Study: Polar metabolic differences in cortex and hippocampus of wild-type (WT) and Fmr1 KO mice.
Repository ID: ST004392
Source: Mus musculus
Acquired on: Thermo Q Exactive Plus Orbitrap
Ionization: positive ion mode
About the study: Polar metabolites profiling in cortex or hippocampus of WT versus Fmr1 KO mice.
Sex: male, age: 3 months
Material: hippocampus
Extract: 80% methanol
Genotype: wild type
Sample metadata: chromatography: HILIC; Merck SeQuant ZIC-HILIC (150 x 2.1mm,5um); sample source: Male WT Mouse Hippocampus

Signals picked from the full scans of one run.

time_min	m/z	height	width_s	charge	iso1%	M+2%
13.86	171.149	3.6e6	25	-	-	-
13.86	123.055	2.1e6	38	-	-	-
13.90	74.097	4.3e6	6	-	-	-
14.37	88.076	3.9e6	34	-	-	-
14.49	123.055	2.1e6	31	-	-	-
14.54	171.149	3.6e6	31	-	-	-
14.54	104.107	8.7e5	6	-	-	-
14.59	88.076	3.8e6	6	-	-	-
14.61	74.097	4.6e6	32	-	-	-
14.73	171.149	3.7e6	15	-	-	-
14.76	88.076	3.8e6	13	-	-	-
14.85	119.086	7.7e5	64	-	-	-
14.95	171.149	3.7e6	12	-	-	-
15.05	119.086	8.8e5	12	-	-	-
15.10	74.097	4.3e6	13	-	-	-
15.10	88.076	3.9e6	20	-	-	-
15.10	171.149	3.8e6	13	-	-	-
15.17	123.055	2.1e6	39	-	-	-
15.17	119.086	8.4e5	12	-	-	-
15.32	88.076	4.1e6	31	-	-	-
15.34	74.097	4.6e6	31	-	-	-
15.44	119.086	8.1e5	18	-	-	-
15.51	123.055	2.2e6	22	-	-	-
15.59	171.149	3.8e6	37	-	-	-
15.73	74.097	4.7e6	25	-	-	-
15.73	88.076	4.1e6	20	-	-	-
15.78	123.055	2.1e6	15	-	-	-
15.90	171.149	3.8e6	25	-	-	-
15.90	157.079	2.3e6	7	1	7	4
15.90	123.055	2.2e6	25	-	-	-
15.90	185.111	8.4e5	7	-	-	-
16.32	171.149	3.6e6	6	-	-	-
